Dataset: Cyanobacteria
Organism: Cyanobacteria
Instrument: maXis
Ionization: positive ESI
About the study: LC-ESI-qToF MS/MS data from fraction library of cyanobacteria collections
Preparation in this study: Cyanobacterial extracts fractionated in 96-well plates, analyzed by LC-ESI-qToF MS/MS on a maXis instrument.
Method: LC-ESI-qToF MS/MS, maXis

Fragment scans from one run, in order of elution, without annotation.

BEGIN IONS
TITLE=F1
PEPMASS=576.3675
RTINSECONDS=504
125.134 143
141.074 143
150.091 154
163.086 202
167.089 224
170.116 143
177.067 235
191.177 150
226.942 195
243.256 213
255.120 749
256.130 209
308.152 150
309.133 331
311.254 154
328.127 173
352.172 999
353.176 158
354.190 147
408.206 301
415.374 150
437.932 150
473.199 169
507.413 184
517.315 154
520.247 169
573.307 143
574.296 150
END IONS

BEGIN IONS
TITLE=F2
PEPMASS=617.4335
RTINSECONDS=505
126.090 173
133.085 181
176.062 200
181.079 196
187.106 184
194.074 161
200.858 184
207.135 161
248.155 196
252.121 161
296.182 323
297.194 377
344.218 169
346.241 204
350.201 319
362.223 181
393.233 999
427.306 165
431.255 177
449.278 204
453.408 196
476.298 550
547.228 173
555.426 165
584.386 311
587.462 158
614.367 177
615.392 219
END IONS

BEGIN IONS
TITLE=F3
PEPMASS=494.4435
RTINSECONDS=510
99.121 51
131.000 58
133.005 42
156.938 40
178.129 103
187.137 194
188.139 42
196.141 103
205.145 67
215.147 71
217.022 41
224.156 62
241.058 38
299.221 58
307.269 38
336.278 999
336.779 686
337.281 128
337.777 42
338.265 63
338.309 55
355.253 56
356.787 85
373.262 68
449.306 39
475.370 40
491.298 55
491.357 53
END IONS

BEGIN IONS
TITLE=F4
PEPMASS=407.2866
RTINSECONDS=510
131.082 61
133.094 74
147.120 63
158.993 68
172.122 83
173.105 91
179.098 78
197.223 68
274.264 96
319.226 64
336.278 83
339.286 999
340.286 152
341.114 73
341.291 59
342.313 76
362.283 47
380.327 59
389.276 64
390.214 68
405.287 73
END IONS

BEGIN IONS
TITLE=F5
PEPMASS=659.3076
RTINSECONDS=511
339.288 999
340.292 436
341.294 73
END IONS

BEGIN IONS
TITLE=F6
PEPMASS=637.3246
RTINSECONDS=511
147.114 215
148.124 129
169.194 160
239.047 135
317.306 801
318.311 373
318.352 107
319.221 223
321.240 234
322.254 112
323.238 107
336.277 143
337.023 737
338.025 318
351.175 105
393.085 504
394.092 249
466.224 129
469.109 150
493.256 118
525.180 358
526.188 284
527.277 127
539.272 116
581.243 999
582.248 386
634.479 154
635.424 143
END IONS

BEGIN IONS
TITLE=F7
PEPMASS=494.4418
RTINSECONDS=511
130.999 47
178.129 66
187.082 54
187.133 172
195.137 46
196.142 129
223.134 46
223.155 63
276.236 45
282.213 46
283.226 53
295.161 47
324.727 47
327.188 57
336.278 999
336.781 574
337.282 148
338.281 60
339.282 121
352.679 54
355.251 98
356.255 72
357.797 46
373.262 65
374.267 94
433.336 47
478.306 46
491.256 54
END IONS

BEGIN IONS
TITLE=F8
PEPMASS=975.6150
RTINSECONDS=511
339.287 184
340.286 54
659.286 999
660.292 380
661.296 85
662.317 50
END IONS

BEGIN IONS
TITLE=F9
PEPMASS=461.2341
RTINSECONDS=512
137.062 101
145.964 121
146.056 88
236.166 74
255.934 83
281.217 75
303.203 86
321.263 77
336.254 96
336.293 78
350.191 120
369.202 107
373.209 114
398.237 77
400.372 94
404.755 80
419.225 227
421.221 80
422.087 81
423.220 74
425.241 999
426.248 80
427.242 261
428.250 120
431.317 75
458.292 107
458.350 102
459.350 198
END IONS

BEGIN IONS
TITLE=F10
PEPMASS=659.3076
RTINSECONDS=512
237.118 31
336.294 30
336.786 34
339.287 999
340.290 432
341.295 63
342.293 67
345.771 32
347.255 33
391.312 32
394.333 30
415.313 32
461.232 34
481.326 33
497.770 31
532.272 34
583.257 36
584.298 44
638.323 42
655.913 32
END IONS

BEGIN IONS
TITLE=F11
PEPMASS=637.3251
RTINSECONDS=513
147.115 312
238.280 224
239.048 575
317.308 386
319.229 305
320.229 363
321.241 204
336.289 235
337.023 960
339.290 293
387.277 204
388.237 204
393.088 652
414.061 216
452.225 239
465.228 247
467.234 247
469.116 247
470.135 220
493.254 278
525.184 305
526.177 270
537.247 286
565.249 278
581.250 999
582.243 405
583.254 262
635.431 262
END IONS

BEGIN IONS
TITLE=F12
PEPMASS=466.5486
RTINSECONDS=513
105.075 452
106.089 320
107.023 406
129.905 398
131.007 375
138.136 375
155.075 367
157.093 460
167.117 468
187.120 492
189.134 343
191.048 390
195.101 406
215.092 367
221.133 320
230.163 538
346.271 343
355.081 390
419.276 429
423.235 632
426.255 460
427.250 335
448.318 390
462.292 437
463.208 375
463.290 398
464.225 999
464.312 554
END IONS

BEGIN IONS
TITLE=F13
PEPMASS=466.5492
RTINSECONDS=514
129.056 302
141.959 315
145.959 288
256.166 349
271.268 288
368.120 349
374.202 282
390.278 315
401.223 329
410.155 436
421.330 315
422.294 295
424.275 315
427.240 342
428.221 295
429.256 402
431.282 315
449.231 302
449.771 302
462.209 302
463.215 999
463.275 557
463.332 288
463.771 355
464.216 778
464.295 302
464.375 315
464.768 309
END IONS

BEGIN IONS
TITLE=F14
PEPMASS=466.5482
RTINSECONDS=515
125.056 555
168.955 444
182.162 424
191.125 474
211.102 525
242.302 575
242.887 474
249.121 596
263.984 484
267.285 424
272.698 434
313.004 393
317.259 404
332.970 646
336.187 393
339.284 404
398.197 525
401.248 515
407.272 454
423.154 545
427.248 535
455.124 393
461.282 434
463.265 838
463.785 999
464.293 474
464.466 414
464.762 484
END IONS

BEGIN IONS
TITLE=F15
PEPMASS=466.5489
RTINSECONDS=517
109.066 500
140.147 544
167.063 566
191.972 489
193.080 466
226.948 444
234.052 666
242.275 444
243.290 533
268.262 455
277.198 500
307.238 455
311.264 644
315.713 622
332.948 466
345.216 511
362.228 500
373.226 455
379.135 477
381.341 489
385.220 500
420.204 444
447.004 433
463.751 633
463.783 999
464.240 566
464.302 477
464.772 566
END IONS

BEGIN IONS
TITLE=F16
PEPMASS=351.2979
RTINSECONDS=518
91.056 163
123.042 244
175.142 155
197.201 137
197.970 133
210.181 159
227.209 137
241.889 152
261.920 181
263.958 155
265.175 148
272.974 137
273.191 207
281.903 204
285.160 148
293.270 148
311.120 129
313.909 144
331.304 244
339.708 148
346.948 185
348.291 166
349.182 999
349.252 133
END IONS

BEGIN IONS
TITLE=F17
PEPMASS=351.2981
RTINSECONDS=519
117.076 137
142.087 127
142.158 143
159.078 163
196.135 123
218.172 233
228.187 117
236.242 123
263.209 143
268.164 130
271.215 143
303.243 217
305.246 150
307.862 170
308.717 170
312.311 146
313.169 123
314.099 123
318.977 123
320.250 180
334.296 117
337.223 117
349.185 999
349.255 117
END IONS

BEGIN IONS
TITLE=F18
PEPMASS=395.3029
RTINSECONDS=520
149.070 179
149.103 102
163.087 171
166.097 104
179.116 104
193.093 102
204.130 104
220.086 115
226.241 102
247.140 108
285.191 121
285.261 110
303.247 227
304.249 188
313.229 173
321.226 121
331.235 179
332.250 173
335.266 186
345.242 166
346.814 149
352.700 117
363.264 999
364.270 460
381.273 125
382.260 115
393.212 272
393.279 177
END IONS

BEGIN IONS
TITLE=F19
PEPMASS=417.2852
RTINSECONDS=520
129.074 514
149.023 533
170.149 388
214.182 640
215.181 388
248.205 456
270.236 427
288.280 427
298.275 485
315.271 368
321.804 466
325.681 378
338.280 340
338.979 398
339.268 407
349.190 368
351.288 999
361.183 378
362.220 427
370.230 349
379.311 553
383.336 349
391.292 340
394.766 388
409.301 388
414.275 689
414.391 553
415.274 834
END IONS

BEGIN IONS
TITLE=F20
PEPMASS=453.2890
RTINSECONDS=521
97.103 350
109.103 584
145.099 309
163.147 327
193.124 286
203.032 292
209.224 298
243.216 292
271.206 309
275.128 292
290.195 385
321.733 292
329.155 315
341.245 286
341.318 450
342.244 630
359.224 794
359.332 964
360.329 432
414.286 543
414.793 999
416.308 286
417.294 753
418.307 438
419.320 321
433.363 420
433.774 315
451.281 397
END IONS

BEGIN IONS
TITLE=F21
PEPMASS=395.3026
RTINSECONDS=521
135.020 163
137.071 139
137.104 163
149.066 331
156.980 160
161.074 147
163.086 350
163.103 176
165.104 224
191.083 144
191.117 139
201.097 280
207.130 174
219.152 152
221.130 240
233.139 147
247.191 166
303.238 435
313.227 299
321.191 152
331.238 481
332.242 168
345.256 208
363.263 999
364.269 515
381.274 216
393.211 302
393.308 174
END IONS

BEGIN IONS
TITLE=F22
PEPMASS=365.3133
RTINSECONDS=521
109.093 541
113.108 666
139.035 527
141.099 555
142.082 569
151.067 721
163.149 638
218.869 569
253.198 500
254.291 999
281.224 597
321.237 721
321.270 680
322.336 486
324.246 721
331.233 513
362.243 527
363.165 569
363.215 597
363.243 888
363.277 458
363.319 486
END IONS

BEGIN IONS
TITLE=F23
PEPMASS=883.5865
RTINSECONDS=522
417.296 51
453.276 999
454.276 270
455.271 413
456.271 66
END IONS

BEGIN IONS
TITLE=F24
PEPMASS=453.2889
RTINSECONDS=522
137.144 94
156.107 91
158.996 94
162.142 103
180.972 87
283.165 96
290.178 96
303.271 131
341.245 101
355.737 84
359.228 86
359.332 168
378.258 94
387.335 89
396.238 84
414.287 549
414.792 396
415.275 86
415.678 131
415.803 105
416.018 89
416.814 91
417.303 999
418.304 335
426.820 89
438.089 91
451.280 101
451.323 173
END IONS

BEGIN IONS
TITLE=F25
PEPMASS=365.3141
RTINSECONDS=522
111.115 521
121.048 531
133.099 414
138.126 446
154.090 446
157.097 988
158.966 404
159.114 999
177.167 489
195.145 468
197.045 553
200.134 425
208.138 478
211.145 446
238.252 425
298.042 531
303.220 478
320.749 478
322.979 414
323.273 478
331.693 478
343.651 478
347.177 489
350.269 446
355.265 404
360.802 606
362.802 542
363.284 425
END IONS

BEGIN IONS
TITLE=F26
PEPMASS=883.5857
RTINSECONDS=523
417.295 90
418.295 36
453.275 999
454.277 215
455.271 365
456.271 102
END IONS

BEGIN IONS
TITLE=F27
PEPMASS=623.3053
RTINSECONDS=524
151.075 228
184.143 209
388.291 283
475.195 312
476.220 349
477.234 209
478.231 551
479.437 220
485.227 235
486.218 275
487.254 283
503.239 294
515.241 298
521.257 389
523.274 228
531.240 999
535.227 224
549.256 485
550.259 422
551.260 672
552.270 283
559.235 698
560.239 217
578.252 275
605.277 294
607.271 298
619.417 217
620.384 228
END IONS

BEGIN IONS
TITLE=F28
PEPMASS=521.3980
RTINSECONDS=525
163.030 285
173.076 292
229.199 292
254.310 285
266.207 323
268.292 298
281.168 503
321.180 348
348.291 310
362.296 285
362.795 279
381.215 894
387.880 391
403.251 323
404.407 298
418.298 298
444.383 310
453.278 999
454.331 298
455.276 304
479.285 292
483.366 310
503.334 335
518.349 863
518.415 279
518.455 366
518.857 552
519.356 434
END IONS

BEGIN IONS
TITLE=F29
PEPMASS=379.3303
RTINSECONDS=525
143.085 417
151.092 504
157.118 427
166.059 514
175.159 494
177.170 465
194.196 407
209.178 407
214.783 427
226.167 436
271.249 572
276.146 514
277.182 465
295.181 407
301.222 776
313.205 999
331.220 582
337.311 931
338.313 640
339.336 562
343.220 475
361.305 572
361.854 465
363.308 475
364.324 989
377.206 456
377.258 737
377.310 514
END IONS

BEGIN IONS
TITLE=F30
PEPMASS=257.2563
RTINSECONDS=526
101.056 452
107.085 413
121.101 461
123.121 423
125.098 528
135.116 653
139.112 423
145.122 461
159.134 816
164.162 471
167.141 432
173.151 999
174.107 442
176.118 490
177.136 471
177.163 471
192.166 442
195.153 500
199.254 605
203.103 471
207.169 547
215.198 634
215.221 452
216.160 874
217.078 567
219.108 490
219.199 432
225.163 624
END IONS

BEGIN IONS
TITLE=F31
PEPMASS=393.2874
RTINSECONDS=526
148.034 123
149.023 164
165.069 128
173.074 144
175.086 168
179.045 135
185.068 211
189.063 177
189.102 272
191.082 186
193.058 128
195.081 215
199.090 283
201.121 119
203.082 182
207.073 155
218.093 126
301.229 310
311.208 195
329.218 204
330.222 202
331.171 193
333.257 191
361.248 999
362.256 343
379.259 635
380.266 325
390.267 211
END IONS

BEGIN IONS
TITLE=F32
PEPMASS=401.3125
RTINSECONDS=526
145.062 190
164.979 240
173.098 928
174.099 183
184.081 201
188.117 161
191.107 938
202.135 193
227.144 201
243.098 247
258.790 179
270.280 158
283.256 208
284.285 183
301.145 165
302.194 229
313.215 176
339.323 208
357.191 165
357.217 229
363.206 161
380.347 168
381.325 183
382.317 236
398.335 168
399.206 387
399.271 186
399.326 999
END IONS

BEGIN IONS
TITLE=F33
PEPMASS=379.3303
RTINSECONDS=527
123.117 488
149.130 999
156.137 599
157.097 832
163.154 533
167.137 510
209.161 666
209.196 500
215.148 622
231.079 510
233.219 588
239.199 477
269.260 444
279.216 710
287.848 555
294.232 466
295.192 888
296.197 466
303.040 500
303.310 455
305.243 500
319.151 500
321.327 500
337.304 488
339.326 488
359.288 510
377.237 500
377.307 821
END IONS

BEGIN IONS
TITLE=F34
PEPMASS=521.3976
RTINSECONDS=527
106.078 295
124.052 276
151.111 264
166.082 308
177.107 283
206.100 346
208.112 289
211.021 327
240.243 327
270.316 421
302.171 390
379.307 452
381.178 270
383.173 320
385.205 283
395.269 289
431.159 289
453.275 999
453.314 496
454.274 346
455.271 364
455.337 352
478.227 276
480.222 289
505.348 289
518.349 647
519.347 540
519.403 540
END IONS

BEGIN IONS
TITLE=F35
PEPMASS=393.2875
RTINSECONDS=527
114.974 173
131.003 197
135.056 163
163.083 163
177.067 163
179.049 282
183.116 194
188.091 173
189.110 292
199.086 282
201.166 177
202.135 163
203.078 177
205.100 187
206.105 180
231.136 166
246.141 173
257.250 234
285.235 214
290.202 207
311.216 336
313.214 309
329.219 166
331.252 166
361.250 999
362.254 234
379.256 867
391.268 251
END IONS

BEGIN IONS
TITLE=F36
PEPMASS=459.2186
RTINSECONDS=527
159.006 327
161.135 239
219.874 244
232.111 339
235.182 266
271.190 266
285.268 233
289.132 239
292.157 244
319.233 233
335.192 272
348.169 255
362.236 233
377.257 266
379.275 394
379.317 999
383.177 277
405.327 339
413.322 239
415.261 849
415.316 266
416.268 366
455.303 261
456.277 622
456.713 272
457.197 255
457.296 438
457.334 322
END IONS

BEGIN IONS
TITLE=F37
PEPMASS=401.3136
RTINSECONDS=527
112.051 298
121.969 280
122.973 280
157.098 356
163.110 304
173.093 269
191.105 467
194.115 304
203.038 263
228.140 292
234.070 280
241.191 310
251.211 292
276.827 245
286.277 257
288.267 263
295.205 292
303.171 275
313.201 251
317.164 251
321.173 327
341.203 269
348.262 251
371.273 257
381.323 508
383.333 257
399.210 999
399.320 748
END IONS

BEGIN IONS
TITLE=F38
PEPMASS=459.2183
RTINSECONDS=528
173.129 144
189.158 141
245.221 147
283.186 153
283.240 141
289.126 172
303.268 254
321.167 135
368.163 141
379.311 270
380.332 218
384.202 147
393.289 218
395.274 187
413.350 138
416.214 147
421.185 141
422.394 156
433.253 147
451.243 147
455.269 999
456.184 221
456.278 717
456.701 221
457.191 463
457.288 503
457.341 319
457.716 162
END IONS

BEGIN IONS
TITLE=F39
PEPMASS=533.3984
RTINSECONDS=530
95.081 407
163.124 573
171.041 407
179.037 407
194.992 462
203.106 620
223.132 462
227.207 481
237.060 481
245.120 453
246.128 999
247.129 407
248.181 583
331.202 537
345.705 453
352.261 444
353.267 731
379.209 416
445.223 620
453.231 472
460.297 425
476.225 481
485.403 444
486.210 435
487.214 509
499.286 453
515.254 462
517.478 472
END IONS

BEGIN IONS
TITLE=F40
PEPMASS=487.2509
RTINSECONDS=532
279.106 56
314.273 68
332.800 55
339.266 50
357.228 78
375.208 79
376.210 60
377.208 76
415.294 77
420.266 49
427.791 49
430.261 84
430.758 146
431.255 72
448.244 70
448.760 75
449.247 130
449.745 87
449.810 51
451.260 999
452.261 266
453.258 122
454.258 91
466.308 53
468.219 50
484.531 61
485.289 129
485.336 63
END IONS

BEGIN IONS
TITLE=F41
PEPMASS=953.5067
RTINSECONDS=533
415.284 54
451.261 347
452.261 96
453.257 110
454.263 48
467.535 31
487.235 999
488.239 278
489.234 615
490.233 139
491.232 159
492.237 43
533.379 38
END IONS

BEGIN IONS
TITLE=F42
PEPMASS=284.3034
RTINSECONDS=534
100.096 999
111.080 609
111.118 593
116.105 593
119.087 812
128.973 609
135.115 999
140.998 765
144.136 593
158.986 609
167.148 890
170.155 593
174.228 625
181.164 921
181.955 687
185.030 921
195.170 640
197.847 905
205.036 593
207.877 577
208.167 890
222.179 687
238.164 858
243.134 702
258.256 937
265.257 655
268.302 593
269.198 796
END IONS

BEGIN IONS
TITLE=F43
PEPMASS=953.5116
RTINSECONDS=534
221.225 35
320.151 35
368.343 41
383.146 48
451.260 305
452.267 51
452.946 37
453.257 144
455.263 40
463.388 39
465.351 41
485.214 43
487.236 999
488.239 238
489.234 540
489.295 43
490.237 186
490.893 42
491.231 219
491.351 39
492.237 53
510.340 51
511.139 53
533.372 76
534.383 64
727.922 36
757.502 38
953.501 49
END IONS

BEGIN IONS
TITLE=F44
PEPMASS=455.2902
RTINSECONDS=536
95.096 352
97.068 418
111.080 327
121.094 385
159.114 418
177.067 385
184.130 360
221.038 369
243.024 409
329.173 540
329.197 369
345.177 999
347.179 491
365.165 344
376.331 352
387.148 377
391.344 352
408.188 393
413.270 418
419.222 385
420.376 344
436.235 360
438.220 369
440.216 344
441.185 352
452.302 385
453.280 630
453.361 344
END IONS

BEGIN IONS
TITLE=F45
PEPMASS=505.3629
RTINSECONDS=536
155.161 259
175.153 199
218.843 185
224.966 180
235.097 999
243.132 190
252.878 222
269.254 176
321.172 319
325.290 180
329.202 171
349.183 171
367.152 194
382.208 222
382.823 166
404.771 176
412.266 254
414.300 162
415.390 231
423.138 166
430.429 217
435.305 190
471.322 194
489.513 259
490.363 199
502.413 166
503.356 254
503.393 425
END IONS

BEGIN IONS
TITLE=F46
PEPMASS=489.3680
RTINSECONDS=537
103.088 307
115.110 369
158.971 469
186.084 307
215.136 369
241.098 346
251.224 861
267.269 346
287.199 361
341.247 331
347.172 300
349.298 338
420.265 369
422.278 354
422.340 369
424.182 331
451.250 584
453.269 938
453.369 999
453.712 423
454.381 369
455.364 707
457.686 384
458.270 323
469.802 354
471.352 331
487.242 661
487.316 500
END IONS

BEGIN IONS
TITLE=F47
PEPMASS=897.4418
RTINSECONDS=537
459.204 999
459.346 36
460.207 296
461.202 664
462.205 159
463.198 133
464.206 68
END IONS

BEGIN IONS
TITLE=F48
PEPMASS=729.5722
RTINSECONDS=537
147.038 328
179.068 287
208.106 294
216.177 397
226.950 534
238.215 349
239.150 363
244.241 308
293.160 315
293.204 500
294.935 390
324.114 342
345.246 294
357.168 308
369.098 287
378.212 301
380.110 301
391.284 315
422.201 287
456.160 301
476.310 390
485.323 335
505.326 294
566.313 322
588.300 322
689.642 322
707.763 404
727.452 999
END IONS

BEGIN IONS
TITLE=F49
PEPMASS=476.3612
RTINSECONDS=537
149.989 461
177.120 483
181.063 571
193.113 439
195.120 626
202.115 560
206.054 538
207.097 428
221.127 802
246.166 483
266.122 582
269.992 582
311.169 483
314.255 626
347.215 692
349.212 637
350.168 549
398.209 461
403.308 516
404.378 494
422.769 593
437.245 439
439.269 472
456.176 681
473.336 845
474.325 999
474.467 560
474.813 494
END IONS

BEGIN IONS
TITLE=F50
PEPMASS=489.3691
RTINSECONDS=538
93.068 61
95.083 60
131.087 66
167.977 64
183.070 78
186.138 68
189.002 66
221.230 66
228.118 58
287.220 66
288.200 60
302.188 61
303.854 55
353.190 60
369.297 78
377.226 63
384.252 89
416.318 63
440.286 83
446.234 84
451.135 66
451.253 278
453.272 120
454.384 58
471.269 71
487.234 999
487.309 124
487.377 69
END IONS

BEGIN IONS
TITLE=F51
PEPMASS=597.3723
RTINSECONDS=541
158.996 264
216.083 329
242.927 264
246.117 362
253.062 275
259.300 385
265.253 362
293.142 758
294.147 362
308.708 258
336.263 253
372.297 247
373.100 999
374.118 253
375.131 253
395.285 275
426.213 275
450.418 264
459.213 264
461.231 264
485.222 494
486.275 291
487.232 346
497.229 379
548.672 307
577.365 275
594.398 296
595.380 697
END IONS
